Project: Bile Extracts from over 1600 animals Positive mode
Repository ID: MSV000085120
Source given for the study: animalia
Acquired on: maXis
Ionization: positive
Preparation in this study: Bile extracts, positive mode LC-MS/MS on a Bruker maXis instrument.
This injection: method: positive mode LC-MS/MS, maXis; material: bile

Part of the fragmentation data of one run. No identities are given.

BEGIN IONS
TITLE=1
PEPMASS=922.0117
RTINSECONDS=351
98.0991 4
184.0483 3
255.2163 3
313.2740 4
314.2760 5
377.9776 3
457.3352 5
487.2262 3
487.3276 21
488.3473 6
498.2702 3
507.2267 3
518.3148 3
677.9905 3
688.2221 3
789.9990 4
922.0165 100
END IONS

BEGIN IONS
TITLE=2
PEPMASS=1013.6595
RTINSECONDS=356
104.1079 44
164.9137 4
184.0724 13
459.2371 46
460.2105 8
462.2712 4
496.3450 29
497.3160 4
497.3521 6
498.3450 4
507.2818 4
518.0649 5
518.3204 100
519.3328 27
520.2407 4
520.3253 10
823.0585 4
END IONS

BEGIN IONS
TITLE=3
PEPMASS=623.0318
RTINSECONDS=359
125.9906 7
269.9344 5
287.9504 7
289.9366 10
331.9518 15
351.9565 10
393.9667 22
413.9711 15
415.9730 16
455.9846 18
457.9785 6
475.9942 19
477.9868 36
478.9707 5
540.0047 100
541.0092 13
558.0133 39
623.0298 88
END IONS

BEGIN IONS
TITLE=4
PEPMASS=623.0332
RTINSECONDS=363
125.9924 5
289.9401 9
290.9343 5
331.9565 9
351.9541 11
373.9666 6
393.9684 24
413.9766 14
415.9717 19
455.9834 20
457.9845 5
475.9935 23
477.9905 40
478.9883 6
540.0029 99
541.0087 7
558.0191 36
623.0329 100
END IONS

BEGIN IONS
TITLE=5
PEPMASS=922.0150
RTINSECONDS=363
104.1101 9
184.0675 10
445.2540 4
485.1941 4
485.2542 11
486.2732 7
504.3229 3
518.3259 4
522.3184 4
522.3727 4
544.2897 8
544.3408 14
545.3322 5
546.3387 5
668.2976 4
677.9423 3
790.0103 3
922.0125 100
END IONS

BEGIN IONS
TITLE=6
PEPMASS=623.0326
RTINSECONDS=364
125.9900 6
289.9409 13
291.9359 6
331.9512 17
351.9535 8
353.9477 6
393.9676 24
413.9759 16
415.9691 14
455.9881 21
457.9787 7
475.9899 29
477.9910 41
540.0054 100
541.0079 13
558.0151 39
559.0241 6
623.0310 96
END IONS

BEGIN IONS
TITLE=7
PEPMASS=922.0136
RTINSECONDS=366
184.0716 9
291.0648 4
325.2110 4
360.9547 4
451.9508 4
484.2537 4
544.3502 5
545.2880 7
670.2161 4
677.9892 4
922.0017 100
END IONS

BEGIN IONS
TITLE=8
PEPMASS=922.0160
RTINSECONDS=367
104.1063 4
134.9983 5
184.0773 9
301.1265 4
361.1737 4
544.3176 4
590.3620 4
782.2346 5
789.9456 5
790.9917 4
849.2109 4
922.0134 100
END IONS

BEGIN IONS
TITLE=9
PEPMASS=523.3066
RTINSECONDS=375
104.0871 3
104.1090 11
111.1172 3
124.9999 4
148.0034 3
184.0727 59
185.0766 5
217.9987 3
257.2231 3
339.2850 6
341.3073 5
407.3306 12
408.3239 3
425.3401 30
426.3408 12
443.3475 100
444.3553 34
445.3546 5
END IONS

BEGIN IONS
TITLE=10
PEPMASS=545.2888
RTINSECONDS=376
104.1057 14
111.1118 3
131.0884 3
142.9385 60
144.9366 3
147.1051 3
151.1229 3
163.0204 3
181.0243 3
184.0716 41
185.0688 3
189.1644 4
206.0612 3
459.2570 4
503.2433 2
527.2992 2
530.3125 3
545.2913 100
END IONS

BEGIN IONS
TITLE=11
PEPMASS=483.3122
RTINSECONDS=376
95.0876 7
109.1004 7
135.1147 6
161.1361 7
184.0720 6
189.1524 6
201.1639 10
215.1808 11
229.1941 7
267.2668 6
285.2790 10
310.3138 9
341.3003 100
342.3044 34
343.3159 6
367.3424 9
385.3464 5
465.3073 13
END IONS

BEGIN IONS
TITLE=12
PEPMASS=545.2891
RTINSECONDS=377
104.1076 13
125.0021 5
136.0448 4
142.8970 13
142.9386 56
142.9682 4
144.9325 4
160.9561 6
184.0714 60
195.0302 4
236.2360 5
325.1996 4
341.3069 4
459.2611 4
485.2128 4
485.2556 12
486.1755 4
545.2851 100
END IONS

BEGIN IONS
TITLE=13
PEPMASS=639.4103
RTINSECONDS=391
104.1104 4
135.0054 2
184.0716 12
195.0923 2
212.0704 2
232.0958 2
264.2665 2
331.2324 2
543.2826 2
639.4112 100
END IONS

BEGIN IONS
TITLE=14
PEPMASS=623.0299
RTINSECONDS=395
269.9338 6
289.9419 8
331.9586 12
349.9651 6
351.9628 8
393.9669 24
413.9736 16
415.9685 14
455.9855 21
457.9883 8
475.9872 25
477.9870 33
478.9865 5
540.0062 98
541.0109 12
558.0142 42
559.0220 5
623.0331 100
END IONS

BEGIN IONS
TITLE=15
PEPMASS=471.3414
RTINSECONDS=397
160.0723 5
184.0702 14
221.9873 6
233.1401 4
295.3147 7
373.1534 4
471.3386 100
END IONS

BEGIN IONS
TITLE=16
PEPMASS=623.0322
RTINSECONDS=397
125.9930 7
267.9434 7
287.9465 8
291.9312 7
331.9544 14
351.9549 10
393.9676 21
413.9785 14
415.9743 16
455.9874 22
457.9624 7
475.9926 32
477.9367 6
477.9900 53
540.0045 99
541.0156 10
558.0151 31
623.0319 100
END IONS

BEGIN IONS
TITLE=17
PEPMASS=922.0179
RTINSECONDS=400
184.0682 9
298.2090 3
299.0728 3
301.1323 19
302.1452 7
373.2085 3
677.9893 4
777.1456 4
789.9840 4
806.1771 3
922.0094 100
END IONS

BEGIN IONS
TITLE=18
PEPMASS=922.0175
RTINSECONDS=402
104.0951 7
104.1130 7
132.9877 4
150.9822 5
172.1192 5
184.0752 24
249.9877 4
301.1080 10
301.1456 25
355.2945 4
471.3294 4
677.9708 4
736.0654 4
922.0153 100
END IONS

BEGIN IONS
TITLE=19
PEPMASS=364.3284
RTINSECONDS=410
111.0727 4
119.0904 4
126.0738 4
139.0716 11
145.0914 5
184.0714 5
234.1538 8
261.1520 4
364.3300 100
END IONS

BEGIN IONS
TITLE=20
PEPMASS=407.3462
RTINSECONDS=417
135.0959 2
138.0583 2
158.1061 2
184.0737 100
185.0749 10
208.1813 3
235.1479 2
264.1972 4
264.2643 44
265.2077 2
265.2688 19
266.2749 4
339.2227 3
366.1998 2
372.1738 2
END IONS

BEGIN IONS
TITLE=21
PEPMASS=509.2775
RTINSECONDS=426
115.0400 3
154.9866 4
181.1638 4
184.0726 13
185.1219 4
206.0501 3
226.1648 4
241.0515 3
250.1109 3
250.9756 3
256.1256 5
263.1620 4
360.3049 3
453.2152 20
454.1937 5
454.2258 4
509.2768 100
END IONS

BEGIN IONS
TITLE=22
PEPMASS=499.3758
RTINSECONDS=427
100.9949 7
146.9701 6
184.0642 12
185.0804 8
303.1200 7
313.2910 5
499.3688 100
END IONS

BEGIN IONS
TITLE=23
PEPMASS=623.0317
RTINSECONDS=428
184.0767 6
269.9318 5
289.9439 8
329.9574 5
331.9567 13
351.9529 8
393.9712 18
413.9702 14
415.9696 18
455.9847 21
457.9811 8
475.9943 25
477.9877 38
478.9857 8
540.0068 100
541.0117 14
558.0126 34
623.0300 90
END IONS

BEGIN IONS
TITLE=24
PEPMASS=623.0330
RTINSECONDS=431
287.9468 7
289.9412 10
291.9398 7
331.9516 13
351.9609 10
352.9428 7
353.9575 9
393.9680 26
413.9796 20
415.9683 15
455.9832 26
457.9820 10
475.9894 25
477.9884 32
540.0075 100
541.0023 12
558.0132 31
623.0300 88
END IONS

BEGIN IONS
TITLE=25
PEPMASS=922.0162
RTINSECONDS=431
135.0116 5
146.9771 8
184.0675 32
230.0392 5
301.1383 6
337.2699 11
546.1132 5
678.9913 6
808.5086 5
808.5826 7
810.6292 7
835.6255 5
917.5904 5
922.0052 100
END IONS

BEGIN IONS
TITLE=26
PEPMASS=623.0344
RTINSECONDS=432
125.9951 6
184.0740 7
289.9457 10
329.9578 8
331.9536 15
351.9593 8
353.9582 7
393.9736 25
413.9821 13
415.9749 17
455.9868 18
475.9929 22
477.9922 39
478.9791 7
540.0071 100
541.0139 17
558.0193 30
623.0346 75
END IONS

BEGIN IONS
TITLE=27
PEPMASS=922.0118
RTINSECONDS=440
184.0731 34
204.0766 5
301.1445 7
337.2741 10
454.1739 5
643.8741 5
922.0124 100
END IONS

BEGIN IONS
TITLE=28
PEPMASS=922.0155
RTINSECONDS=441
142.1223 4
146.9820 5
184.0738 28
244.9419 4
297.1477 4
301.1230 10
796.5916 5
828.4933 5
829.3954 4
922.0219 100
END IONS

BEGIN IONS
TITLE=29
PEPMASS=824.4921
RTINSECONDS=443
124.9986 4
184.0737 100
185.0646 8
186.0769 9
187.0783 5
204.0836 20
257.0858 5
274.0875 16
292.0990 5
366.1407 10
648.5966 5
648.6400 11
666.5667 4
666.6251 8
667.6140 9
751.5368 4
764.5832 7
810.6075 4
END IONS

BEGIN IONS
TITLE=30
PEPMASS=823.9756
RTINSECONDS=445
126.0575 9
167.0400 8
184.0732 100
185.0777 7
186.0792 19
188.0791 4
204.0888 18
205.0910 7
274.0868 5
294.0944 5
366.1398 14
640.6158 6
648.6278 10
666.6541 6
667.6292 6
767.5829 4
811.6203 4
820.5021 4
END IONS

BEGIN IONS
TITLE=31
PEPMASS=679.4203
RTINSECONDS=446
104.1005 2
124.9979 3
184.0747 16
200.8764 2
200.9559 5
219.1763 2
317.1807 2
367.2679 3
382.3178 2
431.2730 2
434.1879 2
676.3586 3
679.4187 100
END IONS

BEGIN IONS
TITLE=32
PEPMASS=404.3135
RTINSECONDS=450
95.0891 4
96.0800 3
109.1028 4
120.0762 16
120.9793 3
121.1013 4
124.9973 14
141.1228 4
166.0897 6
184.0003 4
184.0287 4
184.0737 100
264.2664 39
265.2726 9
END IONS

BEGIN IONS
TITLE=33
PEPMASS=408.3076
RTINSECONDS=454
124.9985 9
178.1248 3
184.0730 100
185.0810 3
250.1794 5
264.2667 37
265.2705 12
266.1664 2
266.2702 2
END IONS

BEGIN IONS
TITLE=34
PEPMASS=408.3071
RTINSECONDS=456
125.0015 15
178.1213 3
184.0724 100
185.0437 2
185.0730 6
250.1748 9
264.2110 2
264.2665 50
265.2699 6
266.1783 3
355.1897 2
END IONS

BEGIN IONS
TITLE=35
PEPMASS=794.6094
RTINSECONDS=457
146.9820 16
184.0730 100
185.0765 16
186.0786 11
735.5009 3
735.5340 2
736.5201 2
790.6335 2
794.6153 3
END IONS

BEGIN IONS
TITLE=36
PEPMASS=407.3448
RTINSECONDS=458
124.9981 6
184.0724 100
185.0777 3
264.2674 48
265.2694 11
END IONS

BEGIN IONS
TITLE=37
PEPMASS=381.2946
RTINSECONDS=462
119.0928 6
184.0756 14
223.0496 6
341.2343 11
342.2460 5
359.2460 5
360.2442 6
381.2918 100
END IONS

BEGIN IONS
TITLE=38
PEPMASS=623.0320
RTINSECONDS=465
125.9901 8
290.9183 8
291.9357 8
331.9461 10
351.9646 10
393.9702 24
395.9622 7
413.9790 12
415.9702 9
455.9801 16
457.9791 7
475.9532 11
475.9930 18
477.9820 39
540.0099 100
541.0127 19
558.0167 41
623.0247 98
END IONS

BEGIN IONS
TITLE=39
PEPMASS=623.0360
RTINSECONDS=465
184.0713 6
289.9330 8
291.9340 7
331.9530 16
351.9594 9
353.9583 7
391.9700 6
393.9724 26
413.9753 21
415.9738 15
455.9885 26
457.9792 7
475.9912 19
477.9894 42
540.0049 100
541.0154 15
558.0189 29
623.0318 79
END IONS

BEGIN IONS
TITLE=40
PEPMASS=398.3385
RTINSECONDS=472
109.0839 6
133.9756 6
151.0567 5
175.0012 5
184.0737 100
184.1655 6
185.0763 8
264.2677 61
265.2507 8
266.2906 6
311.2758 13
311.3057 11
322.2105 5
398.3396 8
END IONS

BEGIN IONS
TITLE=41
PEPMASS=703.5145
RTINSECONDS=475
158.9642 5
174.9458 5
184.0309 9
184.0727 100
185.0715 10
204.0968 6
216.9142 4
226.9518 7
251.1206 12
254.9656 4
349.2004 4
363.2498 33
364.2515 12
365.2561 6
505.2163 4
535.9340 4
551.3912 4
606.5511 5
END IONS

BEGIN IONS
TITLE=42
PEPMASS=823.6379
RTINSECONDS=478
138.0570 4
146.9839 12
184.0732 100
185.0793 7
186.0736 5
204.0891 9
366.1377 3
627.5393 6
652.5853 3
666.6473 6
751.5261 5
764.5873 5
776.5930 7
777.5760 3
778.6018 3
795.6251 4
810.5923 8
811.5955 3
END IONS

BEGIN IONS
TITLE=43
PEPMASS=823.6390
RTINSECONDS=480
124.9957 7
146.9813 21
184.0729 100
185.0797 7
216.9240 4
363.3040 4
366.1219 3
605.5336 4
606.5583 3
627.5241 7
640.5889 4
648.6316 4
652.5964 8
653.5967 4
751.5099 3
764.6004 3
776.5903 11
810.6328 4
END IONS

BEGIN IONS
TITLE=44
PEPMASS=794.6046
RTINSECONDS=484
146.9476 2
146.9818 12
184.0725 100
185.0762 20
186.0786 10
611.5406 2
613.5161 2
735.4827 3
735.5281 5
736.5283 2
737.5231 2
790.6235 3
END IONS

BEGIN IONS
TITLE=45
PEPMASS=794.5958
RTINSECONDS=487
146.9796 11
184.0726 100
185.0757 22
186.0753 10
187.0803 2
606.5410 2
735.5268 6
736.5341 2
791.6291 2
END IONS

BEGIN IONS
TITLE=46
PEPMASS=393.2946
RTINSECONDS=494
98.9890 4
124.9969 5
127.0033 5
149.0199 64
150.0038 4
150.0283 4
184.0498 15
184.0736 100
185.0712 7
264.2651 53
265.2713 13
393.2950 54
END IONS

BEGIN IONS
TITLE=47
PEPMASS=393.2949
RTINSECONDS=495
112.0685 5
121.0312 11
124.9719 5
124.9985 11
149.0232 83
150.0238 5
167.9892 5
184.0726 100
185.0950 5
264.2678 76
265.2710 19
266.2703 8
278.1497 5
340.3673 5
END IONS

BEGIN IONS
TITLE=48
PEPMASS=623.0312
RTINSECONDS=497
274.9352 10
289.9452 12
290.9274 11
331.9550 21
351.9633 12
393.9757 29
413.9799 19
415.9516 10
415.9734 11
416.9609 9
455.9876 25
475.9641 10
475.9969 21
477.9910 59
540.0087 100
541.0087 15
558.0160 36
623.0353 92
END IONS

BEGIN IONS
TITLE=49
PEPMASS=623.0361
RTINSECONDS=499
245.9377 8
248.9751 9
289.9471 11
331.9548 14
353.9549 10
393.9681 26
413.9776 13
415.9666 21
455.9867 20
475.9970 20
477.9242 9
477.9891 47
478.9778 9
540.0067 100
540.9991 12
558.0172 30
559.0015 9
623.0322 75
END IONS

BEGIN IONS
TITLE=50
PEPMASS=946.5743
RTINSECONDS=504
109.1074 7
146.9812 49
184.0771 12
324.9926 8
605.5518 11
606.5552 11
626.5822 14
627.5352 36
750.5244 7
751.5412 26
752.5193 15
753.5300 7
809.5820 7
809.6622 10
810.6043 100
811.6052 39
812.5309 7
812.6017 13
END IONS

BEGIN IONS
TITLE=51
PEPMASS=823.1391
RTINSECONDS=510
146.9485 3
146.9816 7
184.0738 100
185.0699 4
605.5662 4
627.5261 4
652.6159 4
751.5140 9
752.5383 4
766.5536 4
776.5984 10
777.6034 4
778.6307 5
809.6707 4
810.5847 15
811.6089 14
820.6239 4
821.6192 5
END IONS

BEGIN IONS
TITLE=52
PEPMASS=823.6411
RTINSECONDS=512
146.9816 33
184.0745 100
185.0813 12
627.5341 8
628.5513 7
640.6006 7
652.6019 11
653.5589 7
653.6053 9
751.5214 11
751.5754 5
764.5569 7
765.6155 7
776.5928 19
777.6005 7
778.5002 5
810.5941 14
811.6120 8
END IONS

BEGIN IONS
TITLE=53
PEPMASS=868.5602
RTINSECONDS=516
146.9816 87
158.9658 10
184.0492 8
184.0724 29
605.5536 16
606.5479 12
627.5336 32
628.5510 20
750.5664 18
751.5249 54
752.5186 21
752.5417 23
809.6294 12
810.5039 9
810.6026 100
811.6024 34
812.6043 23
868.5656 9
END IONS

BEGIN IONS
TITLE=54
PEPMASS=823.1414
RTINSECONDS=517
146.9782 14
184.0730 100
185.0772 12
200.9491 5
397.3130 5
627.5380 6
652.5757 7
751.5007 8
751.5282 8
752.5264 9
763.5153 4
764.5881 6
776.6003 15
777.6116 7
809.6600 6
810.5885 19
810.6675 5
811.6077 13
END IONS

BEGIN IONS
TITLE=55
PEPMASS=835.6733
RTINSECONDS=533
135.0046 7
146.9393 7
146.9818 58
184.0681 22
200.9509 20
429.3306 15
652.4926 9
652.6025 100
653.6017 55
654.6105 39
655.6302 10
776.5912 76
777.6019 38
778.5470 7
778.6151 27
779.6057 10
780.6082 7
835.6717 41
END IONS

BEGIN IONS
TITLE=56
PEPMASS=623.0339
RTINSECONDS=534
216.9154 13
287.9506 14
289.9442 14
331.9486 18
351.9628 10
393.9366 11
393.9649 17
413.9739 19
415.9741 14
429.3397 21
455.9718 17
476.0009 23
477.9901 47
478.9785 13
540.0026 100
541.0018 16
558.0170 41
623.0283 100
END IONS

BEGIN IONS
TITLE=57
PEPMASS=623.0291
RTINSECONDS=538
158.9670 13
216.9206 23
226.9464 20
245.9381 10
311.9526 13
353.9544 19
371.9561 10
393.9705 33
413.9742 13
415.9803 17
455.9875 26
475.9856 38
477.9300 11
477.9919 46
540.0079 100
540.9923 12
558.0222 32
623.0344 91
END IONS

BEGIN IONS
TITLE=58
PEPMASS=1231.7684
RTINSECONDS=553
703.4147 7
810.5909 24
811.6008 14
835.6624 13
836.6719 10
1118.6478 14
1157.5353 9
1157.6926 46
1158.6193 14
1158.6877 35
1159.6838 13
1160.7000 9
1175.7247 8
1176.6768 10
1198.7817 30
1199.7710 26
1200.7783 8
1231.7728 100
END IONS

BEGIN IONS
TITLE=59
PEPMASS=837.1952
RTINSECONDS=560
146.9826 17
216.9192 15
225.0384 9
226.9510 34
239.0909 17
299.0638 19
300.0681 12
355.0628 13
356.0664 27
357.0666 24
430.9052 17
652.5776 12
652.6141 12
776.6016 35
777.6046 10
779.6006 10
835.6591 50
837.1989 100
END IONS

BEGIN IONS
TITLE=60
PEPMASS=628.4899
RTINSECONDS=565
226.9516 6
560.4084 11
560.5020 100
561.4005 2
561.5029 32
562.4504 3
562.5043 8
END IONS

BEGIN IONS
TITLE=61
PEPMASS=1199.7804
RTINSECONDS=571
203.0415 1
786.3678 2
810.6046 2
1197.7852 11
1199.7870 100
END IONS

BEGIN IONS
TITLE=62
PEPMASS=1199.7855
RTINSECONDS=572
785.3683 2
810.5891 1
810.6420 1
1197.7531 4
1199.7852 100
END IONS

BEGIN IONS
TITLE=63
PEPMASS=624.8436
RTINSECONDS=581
158.9646 21
176.0631 3
216.9216 30
217.9212 5
218.9167 14
226.9520 43
331.9631 4
393.9395 5
415.9597 4
455.9849 8
539.9986 15
541.0032 4
558.0162 9
621.4398 4
621.9062 4
621.9517 10
622.0257 100
623.0273 15
END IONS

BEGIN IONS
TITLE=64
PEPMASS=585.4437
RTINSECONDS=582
107.9662 7
134.9998 12
158.9691 9
176.0633 7
191.0072 4
192.9229 4
226.9528 8
235.1572 5
243.9421 4
244.9794 6
248.8796 5
316.8813 4
323.0035 4
511.3763 5
529.3889 8
529.4142 9
582.5093 6
585.4481 100
END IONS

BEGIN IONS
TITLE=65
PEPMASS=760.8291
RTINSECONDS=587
134.9997 4
158.9613 6
184.0725 68
200.9491 7
213.1168 4
216.9254 61
218.9195 15
226.9511 100
227.9572 4
274.8787 4
284.9030 7
294.9362 12
352.8917 15
352.9347 4
362.9361 6
420.8858 8
422.8925 8
430.9020 4
END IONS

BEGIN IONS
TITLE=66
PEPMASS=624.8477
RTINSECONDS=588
158.9601 28
216.9211 34
218.9194 12
224.9519 5
226.9492 42
331.9459 4
352.8848 7
393.9669 6
413.9709 4
415.9732 5
475.9463 5
477.9582 4
477.9938 8
494.0058 5
540.0143 16
558.0176 6
622.0276 100
623.0305 20
END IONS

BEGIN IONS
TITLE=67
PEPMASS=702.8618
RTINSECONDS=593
125.0061 4
158.9259 6
158.9637 33
159.9663 6
162.0641 6
176.0576 6
184.0732 78
216.9247 5
218.9223 4
226.9523 100
227.9520 4
274.8723 4
362.9200 11
430.8955 6
END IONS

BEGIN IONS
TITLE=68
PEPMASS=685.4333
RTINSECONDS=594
685.4346 100
END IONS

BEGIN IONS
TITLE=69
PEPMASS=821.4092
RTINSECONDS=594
154.1406 2
157.0803 3
216.9198 4
218.9160 2
226.9507 3
685.2406 3
685.3005 6
685.4342 100
686.4352 50
687.4415 13
688.4473 2
END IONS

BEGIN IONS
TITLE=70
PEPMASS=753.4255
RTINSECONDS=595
158.9670 3
216.9198 9
218.9138 3
226.9521 9
344.9285 2
495.2712 3
551.3143 3
685.1578 2
685.2170 2
685.2944 5
685.3565 24
685.4327 100
686.3352 4
686.4371 36
687.3359 2
687.4349 13
688.4384 2
END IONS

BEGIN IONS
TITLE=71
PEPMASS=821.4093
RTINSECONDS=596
157.0838 5
158.9652 5
184.0727 6
216.9182 10
218.9226 3
226.9508 13
270.9825 3
342.8638 3
410.8535 3
412.8354 2
685.2858 5
685.4353 100
686.2899 6
686.4359 52
687.4405 11
END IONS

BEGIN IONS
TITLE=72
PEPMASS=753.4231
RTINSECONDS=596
158.9646 5
177.1013 4
200.9455 6
216.9194 30
218.9207 13
226.9487 46
270.9713 5
284.9151 6
286.9104 7
354.8847 11
357.1015 4
410.8669 4
412.8604 7
420.8812 7
632.3243 4
685.4326 100
686.4376 49
687.4255 15
END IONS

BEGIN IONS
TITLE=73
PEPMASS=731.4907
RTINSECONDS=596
190.9226 2
200.9532 3
216.8928 2
216.9191 7
226.9167 2
226.9527 6
270.9758 3
496.2627 3
551.3226 4
685.4517 4
686.2838 5
686.4417 72
687.1876 2
687.2735 4
687.4434 100
688.3383 3
688.4451 23
689.4537 8
END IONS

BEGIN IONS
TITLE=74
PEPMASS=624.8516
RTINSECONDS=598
158.9657 26
200.9261 5
216.8882 5
216.9220 35
218.9187 20
226.9490 51
333.9461 6
352.8818 7
395.9738 5
415.9571 4
457.9901 4
477.9861 5
539.9621 9
540.0106 18
558.0197 8
621.8878 8
622.0269 100
623.0408 22
END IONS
